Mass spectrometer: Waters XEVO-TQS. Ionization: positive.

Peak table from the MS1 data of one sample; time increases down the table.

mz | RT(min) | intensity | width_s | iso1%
156.996 | 1.44 | 2.7e6 | 5 | -
429.649 | 1.44 | 2.6e6 | 9 | -
278.602 | 1.44 | 2.6e6 | 8 | -
200.415 | 1.44 | 2.3e6 | 18 | -
106.212 | 1.45 | 3.4e6 | 23 | -
115.690 | 1.45 | 3.1e6 | 29 | -
84.757 | 1.45 | 3.1e6 | 10 | -
135.991 | 1.45 | 3.0e6 | 9 | -
55.809 | 1.45 | 2.9e6 | 29 | -
87.703 | 1.45 | 2.8e6 | 26 | -
112.872 | 1.45 | 2.7e6 | 31 | -
143.996 | 1.45 | 2.6e6 | 11 | -
219.049 | 1.45 | 2.3e6 | 10 | -
116.458 | 1.47 | 4.1e6 | 110 | -
140.730 | 1.47 | 3.3e6 | 58 | -
116.266 | 1.47 | 3.2e6 | 11 | -
160.006 | 1.47 | 2.8e6 | 6 | -
55.681 | 1.47 | 2.7e6 | 21 | -
84.629 | 1.47 | 2.2e6 | 9 | -
123.695 | 1.49 | 3.9e6 | 10 | -
140.794 | 1.49 | 3.8e6 | 21 | -
161.863 | 1.49 | 2.2e6 | 13 | -
156.676 | 1.50 | 3.1e6 | 11 | -
184.405 | 1.50 | 2.7e6 | 13 | -
143.612 | 1.50 | 2.2e6 | 9 | -
85.269 | 1.50 | 2.2e6 | 11 | -
219.241 | 1.52 | 2.9e6 | 14 | -
130.035 | 1.52 | 2.6e6 | 7 | -
141.307 | 1.52 | 2.4e6 | 11 | -
99.359 | 1.54 | 4.1e6 | 71 | -
144.957 | 1.54 | 3.9e6 | 65 | -
134.070 | 1.54 | 3.2e6 | 9 | -
105.956 | 1.54 | 2.5e6 | 7 | -
163.144 | 1.54 | 1.9e6 | 11 | -
74.382 | 1.55 | 4.4e6 | 36 | -
144.765 | 1.55 | 3.3e6 | 68 | -
84.821 | 1.55 | 3.2e6 | 33 | -
145.021 | 1.57 | 3.8e6 | 73 | -
159.366 | 1.57 | 3.2e6 | 78 | -
148.543 | 1.57 | 2.8e6 | 12 | -
131.829 | 1.57 | 2.5e6 | 10 | -
100.064 | 1.57 | 2.5e6 | 11 | -
155.780 | 1.57 | 2.4e6 | 6 | -
218.857 | 1.59 | 3.0e6 | 7 | -
133.301 | 1.59 | 2.2e6 | 15 | -
139.065 | 1.59 | 2.1e6 | 7 | -
156.036 | 1.60 | 3.4e6 | 19 | -
115.626 | 1.60 | 3.1e6 | 24 | -
143.740 | 1.60 | 2.8e6 | 26 | -
121.582 | 1.60 | 2.7e6 | 34 | -
113.064 | 1.60 | 2.4e6 | 8 | -
124.336 | 1.60 | 2.2e6 | 12 | -
185.110 | 1.60 | 2.2e6 | 11 | -
144.893 | 1.62 | 3.9e6 | 139 | -
132.085 | 1.62 | 3.6e6 | 24 | -
149.312 | 1.62 | 3.3e6 | 26 | -
84.949 | 1.62 | 3.1e6 | 68 | -
97.566 | 1.62 | 2.9e6 | 18 | -
56.065 | 1.62 | 2.7e6 | 8 | -
127.794 | 1.62 | 2.6e6 | 17 | -
141.178 | 1.62 | 2.4e6 | 51 | -
97.630 | 1.62 | 2.4e6 | 7 | -
143.356 | 1.62 | 2.4e6 | 6 | -
161.927 | 1.62 | 2.3e6 | 16 | -
130.163 | 1.62 | 2.2e6 | 16 | -
157.253 | 1.62 | 2.1e6 | 11 | -
156.676 | 1.64 | 2.5e6 | 9 | -
96.989 | 1.65 | 2.6e6 | 11 | -
133.814 | 1.65 | 2.4e6 | 6 | -
156.932 | 1.65 | 2.4e6 | 19 | -
138.745 | 1.65 | 2.2e6 | 13 | -
113.000 | 1.67 | 2.5e6 | 8 | -
55.745 | 1.67 | 2.5e6 | 19 | -
167.051 | 1.67 | 2.3e6 | 11 | -
136.247 | 1.67 | 1.8e6 | 7 | -
219.113 | 1.69 | 3.3e6 | 56 | -
97.758 | 1.69 | 3.2e6 | 101 | -
133.878 | 1.69 | 2.4e6 | 23 | -
132.981 | 1.69 | 2.3e6 | 8 | -
181.459 | 1.69 | 2.2e6 | 14 | -
110.567 | 1.69 | 2.1e6 | 9 | -
349.229 | 1.70 | 4.7e6 | 6 | -
348.653 | 1.70 | 3.8e6 | 10 | -
349.037 | 1.70 | 3.1e6 | 4 | -
349.357 | 1.70 | 2.5e6 | 5 | -
113.192 | 1.70 | 2.4e6 | 13 | -
349.101 | 1.70 | 2.3e6 | 6 | -
55.681 | 1.70 | 2.2e6 | 8 | -
98.334 | 1.70 | 2.1e6 | 14 | -
348.973 | 1.72 | 4.2e6 | 9 | -
349.165 | 1.72 | 3.9e6 | 9 | -
348.909 | 1.72 | 3.7e6 | 6 | -
348.781 | 1.72 | 3.3e6 | 6 | -
132.277 | 1.72 | 2.5e6 | 11 | -
198.622 | 1.72 | 2.3e6 | 8 | -
60.484 | 1.72 | 2.3e6 | 12 | -
132.021 | 1.72 | 1.9e6 | 7 | -
150.464 | 1.74 | 2.7e6 | 24 | -
156.996 | 1.74 | 2.5e6 | 7 | -
100.064 | 1.74 | 2.4e6 | 6 | -
130.740 | 1.74 | 2.3e6 | 9 | -
106.340 | 1.74 | 2.2e6 | 18 | -
145.085 | 1.75 | 2.7e6 | 17 | -
144.188 | 1.75 | 2.6e6 | 10 | -
55.873 | 1.75 | 2.6e6 | 17 | -
156.868 | 1.75 | 2.5e6 | 5 | -
96.925 | 1.75 | 2.1e6 | 5 | -
183.060 | 1.75 | 2.1e6 | 7 | -
88.215 | 1.77 | 3.6e6 | 44 | -
112.808 | 1.77 | 3.3e6 | 7 | -
131.893 | 1.77 | 2.9e6 | 44 | -
136.183 | 1.77 | 2.9e6 | 7 | -
450.202 | 1.77 | 2.1e6 | 7 | -
143.676 | 1.79 | 2.9e6 | 13 | -
199.326 | 1.79 | 2.7e6 | 22 | -
129.971 | 1.79 | 2.5e6 | 39 | -
142.459 | 1.79 | 2.2e6 | 16 | -
132.405 | 1.79 | 2.1e6 | 10 | -
99.871 | 1.79 | 2.1e6 | 15 | -
132.725 | 1.79 | 2.1e6 | 16 | -
97.053 | 1.80 | 2.3e6 | 8 | -
100.192 | 1.80 | 2.2e6 | 16 | -
113.256 | 1.80 | 2.2e6 | 5 | -
128.306 | 1.82 | 3.8e6 | 23 | -
87.895 | 1.82 | 3.7e6 | 140 | -
127.794 | 1.82 | 3.3e6 | 33 | -
143.932 | 1.82 | 2.5e6 | 6 | -
132.853 | 1.82 | 2.4e6 | 17 | -
184.405 | 1.84 | 3.3e6 | 19 | -
87.575 | 1.84 | 2.6e6 | 12 | -
143.292 | 1.84 | 2.4e6 | 20 | -
84.629 | 1.84 | 2.3e6 | 6 | -
99.999 | 1.84 | 2.2e6 | 9 | -
129.843 | 1.84 | 2.0e6 | 10 | -
88.151 | 1.85 | 3.8e6 | 149 | -
131.764 | 1.85 | 3.2e6 | 32 | -
183.188 | 1.85 | 2.8e6 | 9 | -
112.872 | 1.85 | 2.3e6 | 6 | -
124.336 | 1.85 | 2.2e6 | 13 | -
165.450 | 1.87 | 3.1e6 | 56 | -
218.793 | 1.87 | 3.0e6 | 35 | -
198.686 | 1.87 | 2.8e6 | 27 | -
134.070 | 1.87 | 2.3e6 | 14 | -
56.129 | 1.89 | 3.2e6 | 55 | -
130.996 | 1.89 | 2.9e6 | 16 | -
219.049 | 1.89 | 2.8e6 | 28 | -
142.523 | 1.89 | 2.7e6 | 21 | -
144.573 | 1.89 | 2.5e6 | 33 | -
138.745 | 1.89 | 2.1e6 | 9 | -
144.829 | 1.90 | 3.3e6 | 44 | -
142.587 | 1.90 | 3.1e6 | 13 | -
113.000 | 1.90 | 2.9e6 | 20 | -
198.750 | 1.90 | 2.8e6 | 8 | -
155.908 | 1.90 | 2.4e6 | 7 | -
115.562 | 1.90 | 2.3e6 | 16 | -
165.898 | 1.90 | 1.8e6 | 9 | -
131.829 | 1.92 | 3.8e6 | 13 | -
198.814 | 1.92 | 3.8e6 | 33 | -
198.942 | 1.92 | 3.5e6 | 38 | -
121.134 | 1.92 | 2.9e6 | 9 | -
161.479 | 1.92 | 2.7e6 | 42 | -
199.454 | 1.92 | 2.7e6 | 29 | -
218.857 | 1.92 | 2.5e6 | 26 | -
103.906 | 1.92 | 2.4e6 | 8 | -
99.935 | 1.92 | 2.3e6 | 5 | -
86.166 | 1.92 | 2.0e6 | 12 | -
427.408 | 1.94 | 2.9e6 | 11 | -
279.434 | 1.94 | 2.8e6 | 7 | -
97.566 | 1.94 | 2.8e6 | 12 | -
142.395 | 1.94 | 2.7e6 | 61 | -
113.128 | 1.94 | 2.5e6 | 17 | -
74.894 | 1.94 | 2.4e6 | 7 | -
141.243 | 1.94 | 2.3e6 | 19 | -
139.065 | 1.94 | 1.9e6 | 10 | -
131.060 | 1.96 | 2.9e6 | 22 | -
141.435 | 1.96 | 2.0e6 | 9 | -
105.891 | 1.96 | 1.8e6 | 8 | -
60.548 | 1.97 | 2.8e6 | 15 | -
97.630 | 1.97 | 2.8e6 | 34 | -
171.085 | 1.97 | 2.4e6 | 8 | -
100.128 | 1.97 | 2.2e6 | 15 | -
132.917 | 1.97 | 1.9e6 | 9 | -
139.001 | 1.97 | 1.8e6 | 8 | -
85.205 | 1.99 | 3.4e6 | 22 | -
157.189 | 1.99 | 3.2e6 | 14 | -
140.794 | 1.99 | 2.9e6 | 9 | -
176.528 | 1.99 | 2.6e6 | 9 | -
200.415 | 1.99 | 2.6e6 | 7 | -
106.084 | 1.99 | 2.2e6 | 10 | -
56.193 | 1.99 | 2.0e6 | 5 | -
198.622 | 1.99 | 2.0e6 | 8 | -
132.149 | 2.01 | 3.4e6 | 32 | -
132.981 | 2.01 | 2.7e6 | 9 | -
87.703 | 2.01 | 2.7e6 | 26 | -
143.868 | 2.01 | 2.6e6 | 11 | -
144.188 | 2.01 | 2.5e6 | 8 | -
140.858 | 2.02 | 3.3e6 | 57 | -
144.701 | 2.02 | 2.9e6 | 80 | -
140.666 | 2.02 | 2.6e6 | 13 | -
144.637 | 2.02 | 2.6e6 | 48 | -
155.908 | 2.02 | 2.5e6 | 7 | -
139.257 | 2.02 | 2.0e6 | 9 | -
102.049 | 2.02 | 2.0e6 | 11 | -
101.857 | 2.02 | 1.8e6 | 7 | -
120.941 | 2.04 | 3.2e6 | 15 | -
88.279 | 2.04 | 3.0e6 | 33 | -
85.013 | 2.04 | 2.8e6 | 50 | -
84.821 | 2.04 | 2.8e6 | 9 | -
132.021 | 2.04 | 2.6e6 | 20 | -
55.873 | 2.04 | 2.5e6 | 21 | -
115.626 | 2.04 | 2.1e6 | 6 | -
87.575 | 2.04 | 2.1e6 | 15 | -
157.253 | 2.04 | 1.9e6 | 17 | -
133.045 | 2.04 | 1.8e6 | 7 | -
115.818 | 2.06 | 3.4e6 | 59 | -
118.444 | 2.06 | 2.8e6 | 22 | -
84.757 | 2.06 | 2.6e6 | 47 | -
134.134 | 2.06 | 2.1e6 | 8 | -
144.060 | 2.07 | 3.5e6 | 40 | -
149.312 | 2.07 | 2.9e6 | 16 | -
130.932 | 2.07 | 2.9e6 | 27 | -
132.661 | 2.07 | 2.0e6 | 8 | -
112.872 | 2.09 | 2.2e6 | 15 | -
143.100 | 2.09 | 2.2e6 | 7 | -
132.725 | 2.09 | 2.1e6 | 14 | -
98.270 | 2.11 | 3.6e6 | 37 | -
183.509 | 2.11 | 2.9e6 | 7 | -
199.390 | 2.11 | 2.2e6 | 13 | -
183.124 | 2.11 | 2.0e6 | 16 | -
124.336 | 2.11 | 2.0e6 | 6 | -
156.996 | 2.12 | 3.3e6 | 20 | -
156.804 | 2.12 | 2.9e6 | 49 | -
218.921 | 2.12 | 2.8e6 | 4 | -
85.333 | 2.12 | 2.7e6 | 5 | -
185.174 | 2.12 | 2.4e6 | 11 | -
156.932 | 2.12 | 2.3e6 | 5 | -
116.202 | 2.14 | 3.1e6 | 79 | -
131.124 | 2.14 | 3.0e6 | 23 | -
143.740 | 2.14 | 2.5e6 | 21 | -
145.085 | 2.14 | 2.4e6 | 17 | -
162.248 | 2.14 | 2.3e6 | 11 | -
103.906 | 2.14 | 1.7e6 | 6 | -
157.060 | 2.16 | 3.0e6 | 21 | -
115.626 | 2.16 | 2.9e6 | 20 | -
143.996 | 2.16 | 2.9e6 | 31 | -
279.434 | 2.16 | 2.9e6 | 9 | -
73.485 | 2.16 | 2.6e6 | 14 | -
55.681 | 2.16 | 2.1e6 | 6 | -
130.868 | 2.17 | 2.7e6 | 8 | -
133.109 | 2.17 | 2.5e6 | 17 | -
182.868 | 2.17 | 2.5e6 | 15 | -
199.326 | 2.17 | 2.5e6 | 5 | -
96.989 | 2.17 | 2.2e6 | 14 | -
127.602 | 2.17 | 2.1e6 | 21 | -
156.164 | 2.17 | 1.7e6 | 8 | -
122.350 | 2.19 | 3.1e6 | 79 | -
131.636 | 2.19 | 2.2e6 | 15 | -
74.702 | 2.19 | 1.9e6 | 16 | -
139.257 | 2.21 | 3.7e6 | 4 | -
106.148 | 2.21 | 2.5e6 | 19 | -
133.878 | 2.21 | 2.4e6 | 19 | -
150.464 | 2.22 | 3.2e6 | 11 | -
87.639 | 2.22 | 2.7e6 | 81 | -
113.000 | 2.22 | 2.7e6 | 20 | -
162.056 | 2.22 | 1.9e6 | 15 | -
74.894 | 2.22 | 1.9e6 | 8 | -
123.567 | 2.24 | 3.4e6 | 47 | -
87.767 | 2.24 | 2.7e6 | 27 | -
148.479 | 2.24 | 2.7e6 | 9 | -
165.834 | 2.24 | 2.0e6 | 15 | -
121.646 | 2.26 | 3.9e6 | 85 | -
144.765 | 2.26 | 3.3e6 | 18 | -
218.921 | 2.26 | 2.9e6 | 9 | -
138.745 | 2.26 | 2.6e6 | 13 | -
140.730 | 2.26 | 2.0e6 | 8 | -
69.707 | 2.26 | 1.9e6 | 7 | -
219.305 | 2.26 | 1.7e6 | 8 | -
85.205 | 2.27 | 3.1e6 | 10 | -
121.582 | 2.27 | 2.7e6 | 17 | -
200.415 | 2.27 | 2.6e6 | 15 | -
143.676 | 2.27 | 2.6e6 | 18 | -
132.213 | 2.27 | 2.0e6 | 18 | -
183.188 | 2.27 | 2.0e6 | 5 | -
118.892 | 2.27 | 1.9e6 | 5 | -
142.587 | 2.29 | 3.1e6 | 24 | -
113.192 | 2.29 | 3.0e6 | 10 | -
127.666 | 2.29 | 3.0e6 | 52 | -
155.844 | 2.29 | 2.5e6 | 7 | -
74.830 | 2.29 | 2.3e6 | 10 | -
159.942 | 2.29 | 2.3e6 | 18 | -
118.956 | 2.29 | 2.1e6 | 6 | -
84.821 | 2.29 | 2.0e6 | 5 | -
145.277 | 2.31 | 3.3e6 | 18 | -
139.129 | 2.31 | 2.3e6 | 17 | -
163.208 | 2.31 | 2.1e6 | 13 | -
103.714 | 2.31 | 2.1e6 | 11 | -
55.809 | 2.32 | 3.6e6 | 26 | -
142.523 | 2.32 | 3.2e6 | 6 | -
115.690 | 2.32 | 3.0e6 | 28 | -
177.425 | 2.32 | 3.0e6 | 73 | -
156.868 | 2.32 | 3.0e6 | 12 | -
183.124 | 2.32 | 2.4e6 | 11 | -
157.189 | 2.34 | 2.8e6 | 13 | -
198.686 | 2.34 | 2.8e6 | 14 | -
115.562 | 2.36 | 3.4e6 | 28 | -
132.085 | 2.37 | 3.2e6 | 30 | -
144.573 | 2.37 | 2.6e6 | 9 | -
116.266 | 2.37 | 2.5e6 | 16 | -
144.124 | 2.37 | 2.4e6 | 12 | -
113.128 | 2.37 | 2.3e6 | 18 | -
138.937 | 2.37 | 2.2e6 | 20 | -
161.927 | 2.37 | 2.1e6 | 8 | -
179.026 | 2.37 | 2.1e6 | 7 | -
120.941 | 2.37 | 1.9e6 | 8 | -
106.084 | 2.39 | 3.0e6 | 6 | -
145.085 | 2.39 | 2.9e6 | 28 | -
88.215 | 2.39 | 2.8e6 | 24 | -
199.390 | 2.39 | 2.8e6 | 6 | -
106.276 | 2.39 | 2.4e6 | 12 | -
159.878 | 2.39 | 1.9e6 | 8 | -
143.356 | 2.41 | 3.3e6 | 12 | -
183.509 | 2.41 | 3.1e6 | 47 | -
157.125 | 2.41 | 2.7e6 | 32 | -
219.177 | 2.41 | 2.6e6 | 9 | -
133.045 | 2.41 | 2.2e6 | 7 | -
171.085 | 2.41 | 2.2e6 | 9 | -
156.484 | 2.41 | 1.8e6 | 6 | -
181.395 | 2.42 | 4.7e6 | 78 | -
56.001 | 2.42 | 3.4e6 | 21 | -
171.213 | 2.42 | 2.6e6 | 10 | -
167.051 | 2.42 | 2.6e6 | 8 | -
219.049 | 2.42 | 2.4e6 | 8 | -
131.060 | 2.42 | 2.3e6 | 9 | -
131.700 | 2.42 | 2.3e6 | 19 | -
118.444 | 2.42 | 1.7e6 | 10 | -
87.831 | 2.44 | 3.8e6 | 5 | -
145.149 | 2.44 | 2.6e6 | 53 | -
179.090 | 2.44 | 2.2e6 | 9 | -
166.090 | 2.44 | 2.0e6 | 9 | -
149.248 | 2.46 | 3.7e6 | 134 | -
84.885 | 2.46 | 3.2e6 | 81 | -
219.241 | 2.46 | 2.5e6 | 9 | -
132.981 | 2.46 | 2.0e6 | 5 | -
129.907 | 2.47 | 3.1e6 | 6 | -
127.730 | 2.47 | 2.9e6 | 43 | -
85.077 | 2.47 | 2.9e6 | 54 | -
131.829 | 2.47 | 2.4e6 | 4 | -
127.794 | 2.47 | 2.2e6 | 4 | -
165.962 | 2.47 | 2.2e6 | 9 | -
74.958 | 2.47 | 1.9e6 | 7 | -
141.178 | 2.49 | 3.3e6 | 44 | -
133.750 | 2.49 | 2.9e6 | 27 | -
133.814 | 2.49 | 2.3e6 | 6 | -
141.435 | 2.49 | 2.2e6 | 7 | -
198.750 | 2.51 | 4.2e6 | 71 | -
115.690 | 2.51 | 3.7e6 | 24 | -
129.843 | 2.51 | 3.3e6 | 14 | -
183.188 | 2.51 | 3.3e6 | 10 | -
128.306 | 2.51 | 2.9e6 | 34 | -
56.193 | 2.51 | 2.7e6 | 22 | -
97.566 | 2.51 | 2.5e6 | 16 | -
199.454 | 2.51 | 2.4e6 | 12 | -
184.405 | 2.52 | 3.6e6 | 17 | -
74.382 | 2.52 | 3.2e6 | 79 | -
148.543 | 2.54 | 3.0e6 | 62 | -
160.134 | 2.54 | 2.9e6 | 19 | -
140.602 | 2.54 | 2.8e6 | 75 | -
115.050 | 2.54 | 2.5e6 | 9 | -
100.256 | 2.54 | 2.0e6 | 9 | -
85.141 | 2.56 | 2.9e6 | 94 | -
142.651 | 2.56 | 2.8e6 | 9 | -
139.001 | 2.56 | 2.7e6 | 24 | -
85.269 | 2.56 | 2.7e6 | 36 | -
143.356 | 2.56 | 2.4e6 | 13 | -
279.434 | 2.56 | 2.3e6 | 19 | -
116.394 | 2.56 | 2.2e6 | 8 | -
55.616 | 2.56 | 2.2e6 | 17 | -
148.479 | 2.57 | 3.4e6 | 9 | -
115.818 | 2.57 | 3.3e6 | 22 | -
140.666 | 2.57 | 3.2e6 | 21 | -
125.232 | 2.57 | 3.1e6 | 9 | -
131.252 | 2.57 | 3.0e6 | 20 | -
96.989 | 2.57 | 2.6e6 | 5 | -
132.341 | 2.57 | 2.6e6 | 18 | -
139.065 | 2.57 | 2.4e6 | 9 | -
165.706 | 2.57 | 2.4e6 | 13 | -
162.120 | 2.57 | 2.3e6 | 11 | -
105.763 | 2.57 | 2.3e6 | 7 | -
134.070 | 2.57 | 2.2e6 | 13 | -
105.699 | 2.57 | 2.1e6 | 7 | -
165.514 | 2.57 | 1.9e6 | 14 | -
131.957 | 2.59 | 4.3e6 | 27 | -
115.882 | 2.59 | 4.0e6 | 93 | -
278.602 | 2.59 | 3.8e6 | 95 | -
199.326 | 2.59 | 3.2e6 | 20 | -
55.809 | 2.59 | 3.2e6 | 65 | -
85.333 | 2.59 | 3.1e6 | 21 | -
55.681 | 2.59 | 3.0e6 | 13 | -
133.942 | 2.59 | 2.9e6 | 9 | -
115.626 | 2.59 | 2.8e6 | 19 | -
